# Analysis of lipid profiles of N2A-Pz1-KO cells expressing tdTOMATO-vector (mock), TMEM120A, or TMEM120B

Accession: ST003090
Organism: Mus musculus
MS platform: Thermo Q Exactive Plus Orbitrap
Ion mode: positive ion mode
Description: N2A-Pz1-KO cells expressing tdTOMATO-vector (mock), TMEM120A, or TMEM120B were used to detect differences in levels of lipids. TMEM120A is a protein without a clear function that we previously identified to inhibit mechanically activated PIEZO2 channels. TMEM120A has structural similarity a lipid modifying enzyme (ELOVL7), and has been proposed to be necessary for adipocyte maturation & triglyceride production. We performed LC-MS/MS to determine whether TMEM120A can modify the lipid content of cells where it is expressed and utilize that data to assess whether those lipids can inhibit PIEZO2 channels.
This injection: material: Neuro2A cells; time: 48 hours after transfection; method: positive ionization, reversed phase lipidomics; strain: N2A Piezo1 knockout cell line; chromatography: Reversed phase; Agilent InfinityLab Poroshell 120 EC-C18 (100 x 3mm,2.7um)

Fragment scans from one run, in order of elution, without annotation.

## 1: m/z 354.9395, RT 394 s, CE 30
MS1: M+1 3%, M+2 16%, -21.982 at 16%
- Major: 97.0354, 97.1182, 180.9782, 195.9575, 196.9503, 198.9891, 312.9153, 354.9384
- Minor: 166.0347, 177.8128

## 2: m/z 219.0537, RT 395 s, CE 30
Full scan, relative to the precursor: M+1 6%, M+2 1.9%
- Major: 98.9757, 116.9860, 134.9964, 177.0066
- Minor: 177.0430

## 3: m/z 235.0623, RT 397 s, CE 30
- Major: 132.9581, 150.9686, 192.9790
- Minor: 174.9683, 175.0047, 193.0152

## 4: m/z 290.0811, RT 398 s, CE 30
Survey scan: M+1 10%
- Major: 187.9767, 205.9873, 246.0189, 248.0342
- Minor: 145.9667, 198.2214

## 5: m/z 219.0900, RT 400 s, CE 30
- Major: 98.9757, 116.9860, 134.9963, 177.0066
- Minor: 177.0429

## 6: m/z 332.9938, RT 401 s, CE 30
- Major: 98.9757, 98.9842, 116.9860, 149.0595, 150.0629, 272.9359, 290.9469, 308.9582
- Minor: 105.0336, 134.9967, 176.9899, 248.9364, 276.9097, 313.9629

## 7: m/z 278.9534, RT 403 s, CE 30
- Major: 57.0707, 104.9926, 149.0231

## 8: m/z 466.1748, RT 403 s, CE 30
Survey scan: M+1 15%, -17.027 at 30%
- Major: 337.0229, 393.0855, 449.1476
- Minor: 83.0498, 97.0361

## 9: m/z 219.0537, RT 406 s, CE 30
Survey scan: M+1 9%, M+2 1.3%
- Major: 98.9757, 116.9860, 134.9963, 177.0067
- Minor: 177.0429, 195.0174

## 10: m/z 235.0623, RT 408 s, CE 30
- Major: 132.9581, 150.9686, 192.9790
- Minor: 174.9682, 175.0046, 193.0152

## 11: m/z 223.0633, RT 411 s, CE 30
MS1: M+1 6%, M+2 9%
- Major: 57.0706, 97.0369, 102.9685, 120.9790, 149.0231, 223.0628
- Minor: 69.0705, 93.0702, 105.0339, 107.0857, 121.1014, 138.9893, 177.0543, 177.1640, 205.1585, 207.0318, 209.0116

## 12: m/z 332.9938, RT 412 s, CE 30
- Major: 98.9757, 98.9844, 116.9859, 149.0596, 150.0629, 272.9357, 290.9470, 308.9578
- Minor: 105.0339, 134.9960, 248.9357, 276.9091, 313.9623, 318.9195

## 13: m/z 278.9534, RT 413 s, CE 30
- Major: 57.0707, 104.9926, 149.0231

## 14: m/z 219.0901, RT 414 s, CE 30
- Major: 98.9757, 116.9860, 134.9963, 177.0065
- Minor: 177.0429, 195.0172

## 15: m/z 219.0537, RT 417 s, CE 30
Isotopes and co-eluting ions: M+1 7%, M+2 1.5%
- Major: 98.9757, 116.9860, 134.9963, 177.0067
- Minor: 177.0430

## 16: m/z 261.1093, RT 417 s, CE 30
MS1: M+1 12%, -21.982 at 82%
- Major: 261.1088
- Minor: 97.0350, 149.0231, 160.1138, 176.9808

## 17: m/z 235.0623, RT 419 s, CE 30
- Major: 132.9581, 150.9686, 192.9790
- Minor: 155.9739, 174.9683, 175.0047, 193.0153

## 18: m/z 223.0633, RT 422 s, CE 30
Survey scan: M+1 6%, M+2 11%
- Major: 57.0706, 102.9686, 120.9792, 149.0231, 207.0318, 223.0630
- Minor: 71.9735, 71.9779, 97.0374, 105.0704, 109.1012, 135.1162, 138.9889, 177.0542, 205.1589, 209.0124

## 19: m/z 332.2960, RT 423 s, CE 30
- Major: 149.0595, 332.2955
- Minor: 105.0337

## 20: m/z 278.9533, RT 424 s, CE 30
- Major: 57.0707, 104.9926, 149.0232

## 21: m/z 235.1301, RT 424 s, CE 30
- Major: 132.9581, 150.9685, 192.9790
- Minor: 174.9682, 175.0046, 193.0151

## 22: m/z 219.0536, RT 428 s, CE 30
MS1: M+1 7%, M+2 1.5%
- Major: 98.9757, 116.9861, 134.9964, 177.0067
- Minor: 177.0429

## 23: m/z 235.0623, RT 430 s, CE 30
- Major: 132.9581, 150.9686, 192.9791
- Minor: 174.9682, 175.0047, 193.0157

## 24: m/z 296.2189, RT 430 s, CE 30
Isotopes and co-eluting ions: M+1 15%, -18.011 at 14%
- Major: 296.2193
- Minor: 59.0499, 87.0444, 88.1129, 103.1118, 104.9925, 105.0338, 105.0704, 194.9730, 212.9861, 253.9448, 277.3375

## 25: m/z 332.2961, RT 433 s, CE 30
- Major: 149.0595, 332.2955
- Minor: 105.0338

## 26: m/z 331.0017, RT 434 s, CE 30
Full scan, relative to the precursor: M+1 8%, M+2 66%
- Major: 98.9845, 176.9887
- Minor: 174.9918

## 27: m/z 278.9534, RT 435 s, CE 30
- Major: 57.0707, 104.9926, 149.0231

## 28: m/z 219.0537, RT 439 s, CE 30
- Major: 98.9757, 116.9860, 134.9964, 177.0067
- Minor: 177.0429

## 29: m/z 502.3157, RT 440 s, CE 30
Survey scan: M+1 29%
- Major: 88.1125

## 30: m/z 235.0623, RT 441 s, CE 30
- Major: 132.9581, 150.9686, 192.9790
- Minor: 155.9739, 174.9682, 175.0047, 193.0156
